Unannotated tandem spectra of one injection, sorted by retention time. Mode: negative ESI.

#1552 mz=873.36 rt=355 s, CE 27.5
M/Z = 741.64 726.78 811.65
relative abundance = 1.000 0.214 0.052

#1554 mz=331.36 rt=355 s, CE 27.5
M/Z = 313.23 314.27 331.24
relative abundance = 1.000 0.225 0.044

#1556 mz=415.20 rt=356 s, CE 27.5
M/Z = 323.24 341.18 297.25
relative abundance = 1.000 0.996 0.118

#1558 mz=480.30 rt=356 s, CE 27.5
M/Z = 409.40 424.29 408.54 423.49 437.44
relative abundance = 1.000 0.642 0.126 0.098 0.038

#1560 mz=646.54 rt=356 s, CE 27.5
M/Z = 390.43 616.71 365.38 614.60 364.35 617.66 391.44 263.19 406.39 615.91 627.66 598.71 628.66 366.49 347.31 392.55 237.21 407.47
relative abundance = 1.000 0.783 0.600 0.349 0.333 0.315 0.241 0.218 0.208 0.203 0.147 0.142 0.132 0.130 0.109 0.071 0.054 0.048

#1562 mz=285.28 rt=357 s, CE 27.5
M/Z = 267.10 174.02 268.15 201.11 159.01 265.14 189.16 175.19 161.06 123.05 149.16 83.07
relative abundance = 1.000 0.604 0.166 0.125 0.099 0.096 0.082 0.077 0.063 0.057 0.037 0.030

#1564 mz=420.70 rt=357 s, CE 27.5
M/Z = 403.39 387.29 401.32 402.67 327.27 389.29 378.50 388.49 390.68 365.22 376.34 391.51 377.73 250.79 329.35 347.35 351.36 345.26
relative abundance = 1.000 0.436 0.377 0.268 0.264 0.208 0.142 0.129 0.129 0.125 0.122 0.109 0.095 0.088 0.088 0.087 0.072 0.072

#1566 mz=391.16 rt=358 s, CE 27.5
M/Z = 299.16 317.27
relative abundance = 1.000 0.446

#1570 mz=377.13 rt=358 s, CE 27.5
M/Z = 259.20 303.18 285.25
relative abundance = 1.000 0.907 0.234

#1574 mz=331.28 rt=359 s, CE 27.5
M/Z = 313.31 314.29 331.28
relative abundance = 1.000 0.214 0.051

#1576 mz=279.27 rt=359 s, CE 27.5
M/Z = 261.18 262.32 259.34
relative abundance = 1.000 0.175 0.042

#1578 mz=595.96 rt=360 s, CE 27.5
M/Z = 463.30 505.41 506.33 579.44 504.77 464.33 576.61 577.43 537.39 580.60 283.41 568.62 500.36 435.35 578.58 567.50 521.43 493.23
relative abundance = 1.000 0.969 0.191 0.159 0.129 0.118 0.108 0.102 0.092 0.083 0.075 0.074 0.067 0.063 0.061 0.060 0.060 0.060

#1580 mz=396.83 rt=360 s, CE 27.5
M/Z = 369.09 351.36 379.31 340.14 366.34 377.74 353.31 352.48 365.12 367.52 354.23 382.77 255.10 279.28 323.20 283.28 338.33 286.80
relative abundance = 1.000 0.430 0.311 0.259 0.223 0.184 0.166 0.141 0.130 0.126 0.110 0.093 0.085 0.074 0.074 0.071 0.057 0.053

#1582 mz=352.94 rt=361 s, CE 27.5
M/Z = 336.31 337.23 335.44 309.15 324.51 325.31 351.25 338.14 235.33 347.21 295.87 334.39 310.25 319.21 265.22 297.40 110.76 292.66
relative abundance = 1.000 0.977 0.436 0.309 0.240 0.223 0.185 0.176 0.163 0.163 0.109 0.096 0.085 0.085 0.085 0.081 0.080 0.076

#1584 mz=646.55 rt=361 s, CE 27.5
M/Z = 390.36 616.61 365.40 364.55 614.64 617.68 263.19 406.42 391.46 615.69 347.31 627.63 598.62 628.68 366.37 237.35 392.49 407.35
relative abundance = 1.000 0.767 0.549 0.404 0.340 0.336 0.264 0.233 0.228 0.190 0.149 0.149 0.147 0.146 0.105 0.067 0.060 0.054

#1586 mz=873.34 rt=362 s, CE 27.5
M/Z = 741.67 726.69 752.62 811.69 812.81
relative abundance = 1.000 0.842 0.109 0.084 0.037

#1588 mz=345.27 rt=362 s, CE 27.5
M/Z = 313.33 314.35 331.29
relative abundance = 1.000 0.214 0.055

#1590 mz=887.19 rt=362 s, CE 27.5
M/Z = 765.59 824.71 826.50 825.75 739.49 823.68 766.61 809.53 740.66 764.44 827.62 738.45 835.72 836.70 581.48 583.05
relative abundance = 1.000 0.793 0.336 0.261 0.250 0.185 0.144 0.139 0.130 0.128 0.126 0.092 0.043 0.040 0.036 0.031

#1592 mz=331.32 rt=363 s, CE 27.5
M/Z = 313.31 314.26 331.36
relative abundance = 1.000 0.217 0.051

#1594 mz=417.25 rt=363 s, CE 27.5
M/Z = 343.23 325.19
relative abundance = 1.000 0.431

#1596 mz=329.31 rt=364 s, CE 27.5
M/Z = 285.23 311.30 231.21 286.37 312.29
relative abundance = 1.000 0.134 0.081 0.062 0.036

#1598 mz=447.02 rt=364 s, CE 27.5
M/Z = 313.30 415.30 314.26 427.37 416.30 191.01 315.34 295.32 417.33 428.41 331.27
relative abundance = 1.000 0.324 0.255 0.117 0.110 0.095 0.057 0.054 0.043 0.040 0.031

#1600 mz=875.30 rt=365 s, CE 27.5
M/Z = 726.59 727.64 741.59 742.68 752.65 753.64 743.78 811.68
relative abundance = 1.000 0.322 0.285 0.178 0.125 0.083 0.071 0.034

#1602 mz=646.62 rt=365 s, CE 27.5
M/Z = 390.36 616.61 365.34 614.69 364.39 617.79 391.43 263.18 406.45 615.74 598.76 627.66 628.65 347.31 366.41 392.51 237.25 629.65
relative abundance = 1.000 0.805 0.587 0.390 0.371 0.333 0.266 0.223 0.188 0.172 0.132 0.129 0.124 0.123 0.120 0.091 0.068 0.045

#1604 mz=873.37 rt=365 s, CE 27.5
M/Z = 726.57 741.65 752.64 811.77 812.76
relative abundance = 1.000 0.581 0.148 0.098 0.033

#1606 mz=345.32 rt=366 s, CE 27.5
M/Z = 313.29 314.31 331.30
relative abundance = 1.000 0.165 0.040

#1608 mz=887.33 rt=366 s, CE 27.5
M/Z = 824.56 765.59 739.34 826.67 825.62 823.44 766.57 809.46 827.73 764.85 740.54 581.30 419.19 810.52 814.65 726.60 737.90 708.61
relative abundance = 1.000 0.903 0.398 0.302 0.293 0.245 0.237 0.157 0.125 0.102 0.094 0.073 0.063 0.053 0.049 0.041 0.039 0.035

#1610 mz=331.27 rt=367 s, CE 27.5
M/Z = 313.29 314.28 331.29
relative abundance = 1.000 0.213 0.043

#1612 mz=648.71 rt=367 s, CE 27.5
M/Z = 617.69 391.41 390.46 365.43 366.43 615.64 616.71 618.73 364.41 392.42 263.26 599.58 407.49 629.62 406.42 264.24 367.44 347.40
relative abundance = 1.000 0.698 0.575 0.540 0.442 0.349 0.315 0.265 0.226 0.198 0.184 0.160 0.150 0.141 0.131 0.131 0.115 0.093

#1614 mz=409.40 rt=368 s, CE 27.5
M/Z = 335.16 336.20 391.22 352.24 392.41 349.29
relative abundance = 1.000 0.240 0.172 0.057 0.048 0.041

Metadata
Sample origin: Rattus norvegicus
MS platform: Thermo Q Exactive Orbitrap
This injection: material: brain tissue; method: negative mode, reversed phase C18-PFP; chromatography: Reversed phase; ACE Excel 2 C18-PFP (100 x 2.1mm, 2um)
Title: Cocaine administration and withdrawal
